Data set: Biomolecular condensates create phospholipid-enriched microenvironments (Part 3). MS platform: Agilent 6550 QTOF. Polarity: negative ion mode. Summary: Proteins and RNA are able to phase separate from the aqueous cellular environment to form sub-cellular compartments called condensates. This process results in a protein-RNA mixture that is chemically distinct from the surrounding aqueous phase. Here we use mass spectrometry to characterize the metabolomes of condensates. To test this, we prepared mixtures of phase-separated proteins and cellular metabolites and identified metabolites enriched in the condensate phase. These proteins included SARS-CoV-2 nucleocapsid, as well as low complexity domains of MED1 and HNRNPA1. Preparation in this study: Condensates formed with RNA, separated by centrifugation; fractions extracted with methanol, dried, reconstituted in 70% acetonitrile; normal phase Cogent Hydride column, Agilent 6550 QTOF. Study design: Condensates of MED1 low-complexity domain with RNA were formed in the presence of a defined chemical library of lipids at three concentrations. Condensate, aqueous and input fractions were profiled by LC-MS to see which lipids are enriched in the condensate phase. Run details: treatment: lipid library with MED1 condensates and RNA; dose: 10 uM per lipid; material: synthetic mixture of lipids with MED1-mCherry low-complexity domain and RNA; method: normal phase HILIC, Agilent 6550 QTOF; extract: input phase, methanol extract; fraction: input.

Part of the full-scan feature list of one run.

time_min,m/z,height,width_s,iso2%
1.30,580.214,3.8e4,6,-
1.30,507.368,1.9e4,4,-
1.31,714.300,3.9e4,9,-
1.31,818.486,3.9e4,8,-
1.31,660.235,3.2e4,7,-
1.31,562.225,2.5e4,5,-
1.31,218.965,1.8e4,10,-
1.31,289.263,1.7e4,6,-
1.31,257.939,1.5e4,4,-
1.33,724.974,4.3e4,6,-
1.33,783.994,3.5e4,4,-
1.33,630.206,3.4e4,7,-
1.33,115.004,2.6e4,13,-
1.33,931.038,2.2e4,6,-
1.33,287.106,2.0e4,5,-
1.33,369.051,1.9e4,6,-
1.35,524.275,1.7e4,4,-
1.36,479.223,4.3e4,5,-
1.36,305.099,4.0e4,21,-
1.36,564.343,3.4e4,7,-
1.36,596.333,2.8e4,4,-
1.36,159.066,1.8e4,4,-
1.38,249.978,3.3e4,23,-
1.38,467.145,2.5e4,6,-
1.38,372.162,2.3e4,10,-
1.38,223.134,1.9e4,24,-
1.38,588.255,1.7e4,6,-
1.40,339.141,2.4e4,9,-
1.40,420.145,1.9e4,6,-
1.40,373.152,1.8e4,4,-
1.41,530.250,3.1e4,5,-
1.41,255.063,2.8e4,6,-
1.41,415.008,2.7e4,7,-
1.41,341.997,2.7e4,4,-
1.43,352.010,4.3e4,11,-
1.43,860.533,3.2e4,7,-
1.43,640.399,1.9e4,4,-
1.43,132.900,1.8e4,19,-
1.43,571.495,1.5e4,4,-
1.43,637.200,1.3e4,5,-
1.45,369.982,4.5e4,5,-
1.45,315.210,3.8e4,4,-
1.45,323.997,3.1e4,9,-
1.45,193.087,2.8e4,10,-
1.45,207.010,2.4e4,22,-
1.45,459.194,1.8e4,11,-
1.45,185.013,1.7e4,8,-
1.45,202.988,1.7e4,6,-
1.45,310.104,1.6e4,15,-
1.45,486.219,1.4e4,5,-
1.46,317.087,4.4e4,8,-
1.46,374.244,3.7e4,7,-
1.46,365.246,3.4e4,8,-
1.46,535.246,2.9e4,7,-
1.46,380.084,2.8e4,4,-
1.46,297.058,2.6e4,7,-
1.46,280.151,2.0e4,4,-
1.46,370.289,2.0e4,4,-
1.46,279.160,1.8e4,5,-
1.46,577.232,1.8e4,5,-
1.46,137.892,1.3e4,9,-
1.48,299.259,4.5e4,4,-
1.48,271.227,4.1e4,4,-
1.48,551.240,3.0e4,11,-
1.48,157.123,2.9e4,6,-
1.48,599.492,2.5e4,5,-
1.48,682.221,2.4e4,4,-
1.48,597.180,1.8e4,6,-
1.48,367.244,1.5e4,4,-
1.50,386.283,4.2e4,6,-
1.50,134.995,4.2e4,10,-
1.50,401.151,4.1e4,6,-
1.50,313.238,3.4e4,10,-
1.50,351.047,3.3e4,13,-
1.50,347.197,3.1e4,7,-
1.50,207.139,3.1e4,21,-
1.50,346.155,2.8e4,19,-
1.50,326.140,2.3e4,4,-
1.50,314.063,2.1e4,9,-
1.50,419.151,2.0e4,8,-
1.50,367.171,2.0e4,6,-
1.50,354.010,1.7e4,6,-
1.51,623.223,4.5e4,8,-
1.51,485.119,4.2e4,7,-
1.51,358.985,3.6e4,4,-
1.51,285.207,2.9e4,9,-
1.51,418.272,2.9e4,12,-
1.51,321.007,2.8e4,6,-
1.51,483.140,2.8e4,10,-
1.51,554.273,2.6e4,5,-
1.51,555.132,2.6e4,4,-
1.51,431.168,2.5e4,6,-
1.51,323.004,2.4e4,8,-
1.51,436.281,2.2e4,12,-
1.51,625.224,2.1e4,6,-
1.51,433.152,2.0e4,10,-
1.51,327.180,1.6e4,5,-
1.51,434.269,1.5e4,9,-
1.51,340.006,1.3e4,9,-
1.53,351.225,2.5e4,6,-
1.53,315.254,2.5e4,7,-
1.53,349.208,2.2e4,10,-
1.53,351.180,2.0e4,5,-
1.53,327.217,1.6e4,5,-
1.53,234.158,1.5e4,4,-
1.53,218.986,1.2e4,6,-
1.55,402.277,3.9e4,8,-
1.55,393.168,2.8e4,11,-
1.55,287.223,2.3e4,7,-
1.55,239.092,2.0e4,10,-
1.55,585.277,2.0e4,4,-
1.55,347.008,1.8e4,18,-
1.55,365.017,1.7e4,4,-
1.55,219.103,1.5e4,5,-
1.55,433.214,1.4e4,9,-
1.55,132.955,1.4e4,11,-
1.55,129.021,1.4e4,4,-
1.55,617.188,1.3e4,4,-
1.56,375.148,4.4e4,7,-
1.56,383.024,3.9e4,7,-
1.56,379.115,3.8e4,6,-
1.56,305.094,3.7e4,5,-
1.56,241.072,3.4e4,7,-
1.56,393.133,3.4e4,7,-
1.56,549.123,3.2e4,5,-
1.56,377.140,3.1e4,9,-
1.56,349.141,2.8e4,13,-
1.56,375.065,2.8e4,8,-
1.56,556.287,2.7e4,5,-
1.56,363.122,2.4e4,9,-
1.56,341.123,2.1e4,7,-
1.56,218.965,2.0e4,6,-
1.56,155.072,2.0e4,7,-
1.56,194.991,1.9e4,7,-
1.56,308.184,1.8e4,7,-
1.56,315.180,1.8e4,6,-
1.56,380.119,1.7e4,6,-
1.56,329.233,1.7e4,11,-
1.56,118.993,1.6e4,4,-
1.56,463.171,1.5e4,8,-
1.56,239.058,1.4e4,11,-
1.56,218.942,1.3e4,6,-
1.56,295.115,1.3e4,4,-
1.58,345.119,4.4e4,5,-
1.58,426.999,4.3e4,8,-
1.58,213.077,3.8e4,8,-
1.58,380.975,3.7e4,8,-
1.58,289.168,3.0e4,6,-
1.58,659.222,2.6e4,4,-
1.58,385.168,2.3e4,9,-
1.58,287.077,2.2e4,9,-
1.58,314.068,2.1e4,7,-
1.58,382.972,2.1e4,5,-
1.58,144.992,2.0e4,5,-
1.58,391.012,1.9e4,13,-
1.58,171.067,1.8e4,7,-
1.58,255.122,1.6e4,14,-
1.58,373.013,1.6e4,10,-
1.58,329.085,1.5e4,10,-
1.58,347.092,1.5e4,5,-
1.58,357.060,1.4e4,4,-
1.58,418.165,1.4e4,4,-
1.58,777.371,1.3e4,5,-
1.60,309.025,4.4e4,4,-
1.60,809.214,4.2e4,5,-
1.60,259.024,4.0e4,4,-
1.60,407.147,3.0e4,14,-
1.60,279.063,2.9e4,6,-
1.60,443.106,2.8e4,7,-
1.60,299.113,2.7e4,8,-
1.60,637.208,2.5e4,8,-
1.60,811.212,2.3e4,4,-
1.60,355.139,2.3e4,8,-
1.60,271.052,2.2e4,4,-
1.60,407.182,2.1e4,7,-
1.60,350.109,2.0e4,6,-
1.60,369.011,2.0e4,4,-
1.60,919.229,2.0e4,10,-
1.60,357.118,2.0e4,8,-
1.60,356.997,1.9e4,5,-
1.60,343.102,1.9e4,7,-
1.60,257.138,1.9e4,8,-
1.60,261.022,1.8e4,7,-
1.60,392.158,1.7e4,4,-
1.60,181.015,1.6e4,6,-
1.60,438.029,1.5e4,6,-
1.61,507.148,4.2e4,7,-
1.61,329.124,3.9e4,8,-
1.61,681.273,3.7e4,6,-
1.61,409.156,3.2e4,11,-
1.61,271.081,3.1e4,6,-
1.61,422.296,3.1e4,11,-
1.61,313.128,3.0e4,9,-
1.61,315.143,3.0e4,8,-
1.61,411.020,2.8e4,8,-
1.61,425.168,2.8e4,4,-
1.61,604.241,2.8e4,5,-
1.61,381.009,2.7e4,5,-
1.61,259.116,2.7e4,8,-
1.61,328.168,2.7e4,12,-
1.61,627.139,2.6e4,13,-
1.61,313.164,2.5e4,8,-
1.61,387.159,2.5e4,14,-
1.61,701.194,2.5e4,4,-
1.61,442.025,2.4e4,5,-
1.61,491.137,2.3e4,7,-
1.61,241.068,2.3e4,5,-
1.61,359.165,2.2e4,18,-
1.61,509.149,2.1e4,4,-
1.61,387.195,2.0e4,9,-
1.61,363.163,1.9e4,4,-
1.61,335.125,1.8e4,10,-
1.61,373.182,1.8e4,7,-
1.61,449.190,1.7e4,5,-
1.61,330.162,1.7e4,5,-
1.61,253.079,1.7e4,7,-
1.61,403.191,1.6e4,8,-
1.61,415.195,1.5e4,4,-
1.61,479.196,1.4e4,5,-
1.61,408.150,1.4e4,7,-
1.61,419.184,1.4e4,9,-
1.61,248.021,1.4e4,7,-
1.63,499.131,4.5e4,5,-
1.63,489.134,4.2e4,9,-
1.63,359.134,4.1e4,10,-
1.63,301.128,3.9e4,8,-
1.63,351.121,3.5e4,12,-
1.63,285.097,3.4e4,15,-
1.63,569.213,3.4e4,5,-
1.63,213.008,3.3e4,5,-
1.63,431.220,3.2e4,21,-
1.63,383.130,3.2e4,5,-
1.63,301.092,3.0e4,11,-
1.63,373.148,3.0e4,9,-
1.63,357.153,2.5e4,10,-
1.63,327.141,2.4e4,13,-
1.63,455.121,2.2e4,6,-
1.63,331.102,2.1e4,9,-
1.63,325.125,2.1e4,9,-
1.63,269.101,2.1e4,8,-
1.63,287.148,2.0e4,8,-
1.63,285.132,1.7e4,10,-
1.63,469.120,1.6e4,7,-
1.63,469.207,1.5e4,6,-
1.65,317.123,4.2e4,10,-
1.65,428.170,3.2e4,4,-
1.65,331.141,3.1e4,9,-
1.65,340.045,3.0e4,9,-
1.65,327.107,2.5e4,11,-
1.65,397.180,2.1e4,11,-
1.65,503.117,1.9e4,7,-
1.65,257.067,1.8e4,6,-
1.65,267.087,1.8e4,11,-
1.65,227.056,1.3e4,5,-
1.66,433.089,3.5e4,5,-
1.66,457.121,3.1e4,4,-
1.66,271.117,2.9e4,8,-
1.66,217.072,2.1e4,5,-
1.66,316.041,2.0e4,16,-
1.66,409.007,1.9e4,5,-
1.66,281.102,1.9e4,8,-
1.66,418.064,1.6e4,4,-
1.66,199.061,1.6e4,6,-
1.68,281.053,4.3e4,34,-
1.70,189.040,4.4e4,30,-
1.71,261.071,3.1e4,38,-
1.75,127.040,3.1e4,32,-
1.75,252.942,3.0e4,11,-
1.78,379.076,3.7e4,8,-
1.78,306.021,3.5e4,4,-
1.79,359.132,4.4e4,13,-
1.84,257.925,2.6e4,4,-
1.86,276.932,4.1e4,8,-
1.88,232.925,4.1e4,22,-
1.89,493.077,3.2e4,12,-
1.91,343.136,2.5e4,20,-
1.91,379.065,2.5e4,9,-
1.93,301.128,2.5e4,11,-
1.93,285.097,2.4e4,11,-
1.94,217.072,4.5e4,23,-
1.94,303.108,2.7e4,21,-
1.94,333.038,2.5e4,4,-
1.94,271.082,2.4e4,12,-
1.96,252.016,4.3e4,28,-
1.96,329.151,4.2e4,22,-
1.96,229.070,3.5e4,34,-
1.96,227.092,3.5e4,19,-
1.96,243.087,3.3e4,40,-
1.96,358.054,3.3e4,43,-
1.96,231.018,3.3e4,32,-
1.96,132.954,3.1e4,16,-
1.96,235.006,3.1e4,14,-
1.96,275.114,2.9e4,22,-
1.96,342.023,2.9e4,8,-
1.96,199.061,2.7e4,15,-
1.96,317.123,2.4e4,10,-
1.96,371.162,2.1e4,14,-
1.98,182.998,3.2e4,16,-
1.98,197.013,2.7e4,6,-
1.98,391.010,2.3e4,5,-
1.99,259.117,3.2e4,25,-
1.99,229.108,2.8e4,15,-
1.99,96.960,2.7e4,14,-
1.99,249.978,2.5e4,31,-
1.99,271.118,2.5e4,16,-
1.99,68.996,2.4e4,18,-
2.01,261.097,3.7e4,28,-
2.01,201.077,3.5e4,22,-
2.01,347.148,2.3e4,14,-
2.03,340.046,3.2e4,40,-
2.03,191.018,2.6e4,12,-
2.03,325.044,2.5e4,32,-
2.03,331.145,2.5e4,15,-
2.03,194.906,2.4e4,6,-
2.03,228.161,2.1e4,25,-
2.04,239.054,3.8e4,26,-
2.06,346.159,2.8e4,43,-
2.06,239.128,2.2e4,13,-
2.08,311.912,3.6e4,20,-
2.08,108.902,3.4e4,50,-
2.08,331.919,3.3e4,20,-
2.08,692.400,3.3e4,35,-
2.08,329.923,2.9e4,19,-
2.08,328.168,2.9e4,56,-
2.08,144.991,2.1e4,15,-
2.08,280.151,2.0e4,9,-
2.08,340.003,1.9e4,20,-
2.09,342.002,3.9e4,54,-
2.09,198.955,3.6e4,21,-
2.09,252.942,2.7e4,18,-
2.09,276.932,2.5e4,18,-
2.09,307.033,1.9e4,22,-
2.09,343.006,1.9e4,9,-
2.09,346.004,1.8e4,20,-
2.11,279.042,2.8e4,13,-
2.11,314.065,2.0e4,9,-
2.12,279.039,2.5e4,18,-
2.12,353.174,1.8e4,8,-
2.14,693.397,2.8e4,35,-
2.14,218.942,2.3e4,32,-
2.16,120.972,4.3e4,14,-
2.16,110.899,2.7e4,30,-
2.16,810.564,1.7e4,21,-
2.24,314.066,1.9e4,20,-
2.24,321.967,1.8e4,23,-
2.24,261.065,1.6e4,23,-
2.27,301.069,2.9e4,20,-
2.29,390.187,2.7e4,31,-
2.31,193.980,1.7e4,38,-
2.34,140.976,4.1e4,48,-
2.36,87.973,2.5e4,44,-
2.37,276.015,3.1e4,6,-
2.37,376.224,3.0e4,5,-
2.37,242.131,2.1e4,6,-
2.37,244.042,1.8e4,11,-
2.37,201.077,1.7e4,15,-
2.37,217.072,1.7e4,10,-
2.37,257.102,1.6e4,5,-
2.37,353.174,1.4e4,6,-
2.39,219.088,4.3e4,35,-
2.39,809.560,2.8e4,30,-
2.39,261.135,2.2e4,19,-
2.39,433.218,1.8e4,22,-
2.39,347.147,1.5e4,10,-
2.39,333.037,1.5e4,9,-
2.39,393.277,1.5e4,12,-
2.39,259.117,1.4e4,16,-
2.39,414.097,1.3e4,6,-
2.41,369.060,1.6e4,10,-
2.42,89.970,1.8e4,39,-
2.42,371.163,1.5e4,23,-
2.44,403.060,2.0e4,15,-
2.46,248.129,4.5e4,8,-
2.46,241.078,2.6e4,12,-
2.49,110.976,4.4e4,28,-
2.49,348.042,1.5e4,4,-
2.49,355.019,1.4e4,4,-
2.49,279.066,1.3e4,11,-
2.51,204.995,1.9e4,24,-
2.51,186.984,1.0e4,8,-
2.52,184.038,1.9e4,18,-
2.52,224.166,1.2e4,4,-
2.52,294.180,8.7e3,14,-
2.54,119.035,1.5e4,22,-
2.56,262.140,2.5e4,4,-
2.56,1035.997,8.5e3,11,-
2.57,273.160,1.9e4,4,-
2.57,295.059,6.6e3,7,-
2.59,132.868,2.4e4,4,-
2.59,154.999,1.3e4,5,-
2.60,123.950,1.0e4,14,-
2.60,328.032,5.0e3,5,-
2.62,142.973,3.9e4,47,-
2.62,125.947,1.0e4,14,-
2.62,159.066,5.5e3,8,-
2.64,329.159,3.1e4,9,-
2.64,195.977,2.1e4,43,-
2.64,197.974,1.1e4,11,-
2.65,144.971,1.4e4,15,-
2.65,68.996,7.6e3,10,-
